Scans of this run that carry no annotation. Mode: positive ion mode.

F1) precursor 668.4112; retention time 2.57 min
70.0667 4
167.0837 6
184.1125 8
201.1263 7
212.1069 59
213.1077 5
229.1592 100
230.1623 10
292.1266 5
309.1566 5
343.2020 6
423.2267 6
440.2564 26
441.2545 9

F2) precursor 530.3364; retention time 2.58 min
70.0721 9
98.0604 7
116.0764 13
120.0936 7
121.0875 9
127.0886 18
143.1277 7
155.0901 19
156.0953 11
163.1037 8
183.0969 6
189.1230 8
192.0533 6
199.1492 6
203.0995 6
215.0899 7
217.1380 35
218.1361 6
223.1285 6
229.1576 100
230.1649 11
245.1300 19
247.1361 7
252.1314 8
277.6981 10
284.1460 6
286.1802 10
302.1506 20
324.1493 7
327.1516 8
383.2307 15
391.1861 8
447.2622 7
447.7477 8
453.1862 9
489.7180 9

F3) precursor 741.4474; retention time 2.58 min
115.0964 8
124.9475 8
155.0853 50
172.1228 9
183.1541 23
188.1314 11
213.0920 9
217.1380 27
223.1506 8
227.1071 18
229.1568 12
230.1189 100
231.1187 30
240.1813 14
245.1323 20
251.1602 7
252.1447 23
268.1743 10
269.1677 10
284.1362 9
302.1527 18
337.2272 75
338.2236 9
344.2080 9
365.2260 53
371.2101 10
377.1848 13
399.2068 17
440.2490 22
484.2966 52
485.3000 22
512.2928 62
513.2817 18
594.3339 19
595.3298 8
604.3040 8

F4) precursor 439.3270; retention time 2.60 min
86.0992 7
98.0630 12
116.0734 10
126.0580 6
183.1535 70
184.1585 8
211.1473 71
212.1500 10
229.1600 100
230.1632 18
326.2121 70
327.2122 14

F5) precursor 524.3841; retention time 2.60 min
70.0682 9
72.0857 8
116.0743 17
169.1366 88
170.1377 9
185.1688 27
197.1319 100
211.1449 18
213.1629 29
214.1665 6
215.1440 7
229.1583 8
310.2123 14
311.2115 5
312.1977 15
313.2079 4
381.2809 5
409.2889 7
425.2737 4

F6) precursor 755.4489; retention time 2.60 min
126.0613 9
171.1456 7
183.1226 7
184.1100 17
185.1032 10
187.1120 6
211.1461 6
212.1073 66
213.1186 11
215.1645 7
229.1597 92
230.1605 24
241.1996 6
244.1289 16
257.9641 6
263.1734 6
267.1458 7
300.1211 5
302.1010 7
309.1534 14
316.1609 7
325.1942 12
343.1994 9
344.1824 12
348.1380 7
356.1522 9
380.1169 6
413.1981 10
439.2634 7
440.2549 100
441.2510 22
442.3280 6
527.2449 10
528.2509 8
571.1799 7
637.8234 7

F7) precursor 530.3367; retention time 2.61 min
70.0686 7
98.0603 6
105.0674 5
120.0822 11
127.0868 9
128.1007 4
132.1006 4
141.1063 5
143.1200 5
155.0847 19
175.1042 5
182.0804 4
217.1350 22
218.1357 7
219.1566 4
226.0897 4
229.1594 100
230.1590 12
231.1690 5
235.0871 6
245.1306 25
246.1317 7
251.1360 4
252.1311 4
264.1434 4
284.1324 8
286.1761 15
302.1501 11
371.2249 4
383.2365 7
384.2382 5
443.1903 4

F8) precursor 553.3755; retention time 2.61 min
70.0667 7
155.1172 8
175.1210 4
183.1458 5
200.1363 16
211.1331 5
212.1550 5
213.0973 4
214.1092 5
228.1358 11
229.1582 93
230.1592 11
266.1508 4
308.1656 6
326.2112 100
327.2143 17
343.1911 4
344.1881 6
358.3328 5
364.1481 5
440.2391 4

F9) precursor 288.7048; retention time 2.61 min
70.0667 8
83.0608 11
84.0512 7
86.0971 11
95.0640 25
107.0645 17
110.0756 100
111.0836 8
116.0715 13
138.0753 12
145.0481 6
164.1309 9
166.0638 6
178.1373 61
179.1367 10
181.1097 6
183.1533 7
184.9645 6
190.0531 7
202.1104 16
207.1068 11
223.1565 75
224.1631 13
227.1260 7
233.1455 10
234.1246 6
236.0695 7
238.0939 5
250.1311 6
251.1513 45
252.1615 15
255.0851 6
259.1941 6
274.2035 12
286.1743 9

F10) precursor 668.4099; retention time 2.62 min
86.0971 4
139.0866 5
184.1107 9
201.1263 18
211.1527 9
212.1049 35
213.1105 7
214.1092 6
223.1664 5
226.1185 4
229.1574 100
241.0611 5
323.2086 7
332.1973 6
343.1961 6
357.6936 4
372.1958 4
378.2336 6
395.1985 6
405.2151 5
427.2561 5
440.2335 6
441.2550 6
505.7439 5
540.2801 4

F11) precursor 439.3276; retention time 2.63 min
70.0688 12
86.0993 12
116.0743 15
183.1530 97
184.1540 11
211.1478 100
212.1501 9
229.1577 35
324.2308 6
326.2123 20

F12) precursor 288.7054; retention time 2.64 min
70.0666 19
71.0732 6
95.0614 8
96.0821 6
110.0747 72
116.0719 19
120.0864 6
123.1229 7
144.0900 5
149.1063 4
155.1002 7
158.0687 8
170.0901 6
174.0849 7
178.1345 79
179.1396 22
180.1501 6
183.1570 14
188.1159 8
189.0963 5
193.1410 8
196.1022 7
202.1102 13
206.1475 6
214.0811 5
223.1562 100
224.1642 14
251.1556 25
252.1715 5
268.1572 5

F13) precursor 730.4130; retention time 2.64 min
147.1150 10
217.1370 22
226.1590 12
244.1694 100
245.1666 14
340.1354 21
391.2352 5
459.2073 5
488.2870 9

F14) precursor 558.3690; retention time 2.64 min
171.1516 11
185.0858 4
199.1459 11
213.1220 5
226.1302 6
229.1554 5
231.1591 6
239.1349 4
247.1111 6
263.1422 89
264.1499 13
265.1490 12
340.2030 4
344.1840 11
360.1938 100
361.1979 19
545.4710 4

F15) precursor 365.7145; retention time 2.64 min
70.0653 17
84.0453 6
94.0684 7
110.0715 5
119.0548 5
120.0864 6
129.1037 6
130.0941 18
147.1150 37
148.1194 7
160.0489 6
167.0847 100
168.0912 9
196.1200 6
199.1399 8
209.1254 12
217.1353 24
218.1471 10
226.1613 14
236.1035 11
243.0990 8
244.1684 79
245.1637 10
252.1310 6
254.1390 7
263.1496 8
265.1490 10
268.1154 7
270.1127 6
281.1178 6
288.0534 6
299.1499 5
317.0952 6
325.7919 7
329.1602 5
364.2086 6

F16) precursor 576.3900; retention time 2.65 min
70.0666 8
86.0970 7
110.0722 11
111.0701 14
116.0693 14
158.0473 9
159.1149 11
171.1538 7
178.1368 30
179.1420 11
183.1516 47
195.1304 8
211.1484 58
212.1475 28
213.1681 7
223.1586 93
224.1577 10
229.1544 50
232.1098 15
234.1244 13
239.1546 8
244.1246 7
251.1537 100
252.1562 10
264.1017 8
285.1937 8
300.1602 8
324.2307 10
326.2142 20
327.2202 13
338.6880 9
366.1576 7
376.6606 9
383.2208 8
461.2790 8
500.7245 10

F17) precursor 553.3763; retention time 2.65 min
70.0738 6
84.0512 5
111.1037 4
126.0577 5
147.0817 4
155.1200 5
156.1219 4
181.1354 5
183.1495 7
195.1152 9
200.1446 10
203.1174 5
211.1528 10
213.1243 9
229.1588 91
230.1574 13
231.0331 5
235.1008 6
241.0906 5
251.1602 4
305.0884 4
324.1284 5
325.2259 6
326.2091 100
327.2076 18
344.1767 4
345.1352 5
356.1760 4
360.1805 6
385.0073 6
405.2149 7
439.2050 7
514.3088 4
551.2476 4

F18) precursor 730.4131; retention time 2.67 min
129.1048 5
147.1139 10
167.0889 4
217.1365 14
226.1568 18
244.1684 100
245.1605 7
340.1355 12
459.2108 6
488.2920 5

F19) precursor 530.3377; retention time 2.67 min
120.0831 8
127.0899 10
155.0847 22
217.1357 13
229.1585 100
230.1624 9
245.1335 11
270.1468 5
284.1412 6
286.1797 21
302.1531 10
383.2344 24
384.2303 5
393.2066 7

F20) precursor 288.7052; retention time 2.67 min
70.0641 7
83.0618 19
86.1008 8
93.0450 4
95.0632 5
110.0757 100
111.0764 10
116.0684 11
143.0894 5
166.0675 5
174.1066 4
177.1088 4
178.1364 92
179.1475 13
181.1096 6
184.1504 4
202.1102 5
206.1324 13
207.1526 5
223.1585 68
224.1633 13
228.0875 5
234.1407 5
235.1301 4
251.1545 20

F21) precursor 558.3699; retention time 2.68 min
171.1526 6
199.1464 7
263.1432 67
264.1463 8
360.1956 100
361.1977 16

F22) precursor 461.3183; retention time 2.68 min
70.0698 12
72.0870 7
98.0657 5
102.0577 6
121.0873 6
126.0612 4
127.0795 6
130.0863 7
136.0788 7
167.1125 6
169.1355 39
175.0619 4
183.1484 6
195.1126 10
197.1305 21
198.1301 5
201.0858 7
203.0901 7
216.1472 4
223.1567 4
229.1574 6
230.1309 5
232.0419 5
232.1487 4
251.1441 12
263.1426 100
264.1509 15
301.0602 6
344.1622 5
360.1960 90
361.1938 26
362.2042 5
364.2223 16
365.2190 4
370.3042 8
379.1761 5

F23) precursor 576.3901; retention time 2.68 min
95.0664 7
96.0696 8
110.0779 40
126.0970 9
138.0672 7
155.0962 7
166.0679 10
178.1371 34
183.1495 77
184.1571 12
187.0682 6
195.1660 6
205.1118 8
211.1459 89
212.1542 12
217.1323 9
223.1603 67
224.1660 39
229.1586 18
234.1049 7
244.1215 8
251.1542 100
252.1544 26
253.1543 10
259.0708 6
294.1546 7
324.2271 7
326.2111 53
327.2163 13
348.2021 7
405.2277 9
413.6630 9
433.2984 11
439.3363 8
461.2816 8
470.2094 10

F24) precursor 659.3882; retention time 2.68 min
120.0832 6
141.1065 20
169.1018 26
199.1143 21
217.1439 7
227.1049 23
228.1060 8
229.1221 14
247.1266 8
298.1652 5
316.1735 13
326.1699 4
344.1855 100
345.1929 10
413.2202 4
491.2611 7
588.3090 7

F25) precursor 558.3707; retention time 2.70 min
171.1518 6
195.1134 5
199.1477 7
263.1439 94
264.1463 13
360.1965 100
361.2000 19

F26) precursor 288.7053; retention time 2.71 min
70.0677 11
83.0657 12
86.1031 6
93.0477 4
95.0632 9
110.0752 100
111.0798 5
116.0743 31
138.0676 5
141.1066 6
155.0966 8
178.1369 86
179.1388 13
181.1135 5
206.1317 5
223.1602 82
224.1583 9
233.1440 4
234.1242 5
251.1506 41

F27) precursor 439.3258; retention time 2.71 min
70.0668 15
86.0995 8
98.0614 5
116.0756 15
126.0584 7
140.1466 5
167.1584 5
174.1022 4
183.1530 96
184.1561 12
195.1131 7
197.1243 6
211.1495 100
212.1503 12
229.1568 65
230.1594 5
243.1443 5
278.2337 4
324.2319 13
326.2138 34
327.2171 4
409.0745 5
409.6677 5

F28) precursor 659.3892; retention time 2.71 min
141.1065 8
169.1010 19
199.1106 15
217.1381 6
227.1080 31
229.1219 12
245.1274 7
247.1340 6
298.1574 6
316.1678 11
344.1868 100
345.1852 12
491.2520 8

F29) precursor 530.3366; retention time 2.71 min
70.0679 8
120.0867 4
127.0908 13
155.0860 43
156.0866 5
183.1546 5
200.1401 5
217.1352 13
229.1595 100
230.1670 13
245.1331 4
246.1353 4
284.1390 10
286.1824 16
376.2247 11
383.2313 14
485.2851 4
520.4431 4

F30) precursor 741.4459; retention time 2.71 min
70.0650 5
127.0914 6
137.0773 5
155.0838 20
183.1539 18
188.1426 5
195.1131 5
213.0874 10
217.1349 16
230.1178 100
240.1761 8
245.1351 13
252.1382 14
268.1683 6
284.1544 5
285.1944 7
302.1480 13
337.2266 32
338.2826 6
342.1348 5
344.1817 5
360.1965 10
365.2239 21
366.2285 7
379.2019 5
386.2008 5
387.2452 6
399.2145 5
467.2711 8
484.2988 34
485.3020 8
512.2867 35
513.2970 11
514.2864 5
564.3159 6
594.3234 12

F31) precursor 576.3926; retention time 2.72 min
110.0757 22
116.0765 6
138.0719 7
167.1584 4
178.1344 20
183.1517 57
184.1544 5
206.1295 9
211.1465 98
212.1512 8
223.1598 100
224.1630 16
227.1072 4
229.1605 15
230.1656 5
251.1539 53
252.1608 7
324.2386 5
326.2101 27
327.2121 11
338.1742 4
433.2922 8
461.2955 6
462.2476 4

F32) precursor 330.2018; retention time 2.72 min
70.0692 9
72.0843 8
81.0689 9
84.0753 9
105.0742 9
118.0925 16
120.0864 26
121.1017 9
125.1115 9
132.0789 8
141.1082 22
144.0827 9
146.9893 9
154.0980 9
162.0717 9
169.1004 100
170.1001 11
172.1146 9
179.1254 11
181.1015 20
197.1016 19
197.1664 8
200.1276 8
207.0868 7
216.1384 10
217.1339 87
225.1341 11
227.1221 11
229.1262 21
245.1346 50
270.1604 26
271.1694 11
287.1029 9
288.1840 8
298.1586 75
299.1637 11

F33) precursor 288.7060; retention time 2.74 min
70.0682 16
83.0645 6
86.1011 6
93.0458 7
95.0622 6
110.0758 100
111.0758 13
116.0744 26
138.0676 4
178.1381 89
179.1391 9
206.1372 8
223.1592 77
224.1620 14
251.1537 22

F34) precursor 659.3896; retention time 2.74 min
120.0835 6
141.1069 17
169.1004 37
170.1049 5
199.1120 15
217.1378 9
227.1084 39
228.1127 6
229.1218 18
245.1332 10
247.1314 7
298.1547 10
316.1704 5
326.1750 6
344.1846 100
345.1901 14
413.2250 8
491.2540 13
542.2590 6

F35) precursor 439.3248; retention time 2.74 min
70.0667 17
86.0994 6
87.0995 7
116.0717 13
120.0796 5
140.1465 6
141.0686 8
150.0497 6
168.0659 7
183.1517 100
184.1548 12
185.1641 6
195.1129 6
199.0951 8
203.0359 5
211.1453 55
212.1509 8
225.1229 6
226.1665 6
229.1580 70
237.0991 6
242.1709 8
245.1759 5
255.0954 5
257.1357 5
271.1722 6
273.1386 9
324.2256 12
324.6693 8
326.2128 43
327.2189 12
335.1200 5
345.6688 8
390.1780 7
393.2942 8
394.6986 17

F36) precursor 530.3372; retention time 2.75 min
120.0846 6
127.0908 18
155.0847 31
183.1502 6
217.1380 12
229.1589 100
230.1619 19
245.1360 12
274.1640 5
284.1395 9
286.1779 12
302.1534 6
383.2253 13
384.2350 5

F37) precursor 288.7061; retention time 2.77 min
70.0666 11
83.0597 7
86.0992 6
95.0639 7
110.0751 100
111.0770 9
116.0735 14
178.1369 68
179.1371 6
206.1334 7
223.1599 58
224.1611 7
251.1526 28

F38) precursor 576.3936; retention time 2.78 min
110.0754 18
116.0742 11
138.0705 10
178.1387 12
183.1523 41
206.1335 4
211.1470 70
212.1491 12
223.1586 100
224.1621 6
229.1540 14
251.1531 83
252.1535 9
324.2286 6
326.2113 33
327.2122 6
433.2876 4
461.2884 9

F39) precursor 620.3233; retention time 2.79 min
70.0718 10
72.0815 10
102.0576 10
116.0760 19
141.0985 10
153.0784 11
155.0801 12
168.0985 10
201.1441 11
217.1353 100
218.1476 15
219.1467 11
229.1625 19
230.1327 15
233.0966 27
234.1046 11
243.1102 10
244.1349 15
245.1330 87
246.1173 10
256.1342 12
261.0938 37
263.1419 22
274.1607 12
278.1222 10
283.1088 11
326.2110 20
328.0620 10
339.1570 10
340.1432 22
341.1320 15
360.1942 19
364.6827 10
376.1530 10
476.7833 12
508.1971 11

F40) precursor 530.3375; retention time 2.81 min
120.0827 6
127.0914 13
155.0855 34
217.1390 12
229.1583 100
230.1607 18
245.1336 6
284.1417 5
286.1778 10
302.1528 5
383.2306 14

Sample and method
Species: Pseudomonas aeruginosa
Mass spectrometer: microTOF LC
Extract: ethyl acetate/methanol
Strain: PA14
Genotype: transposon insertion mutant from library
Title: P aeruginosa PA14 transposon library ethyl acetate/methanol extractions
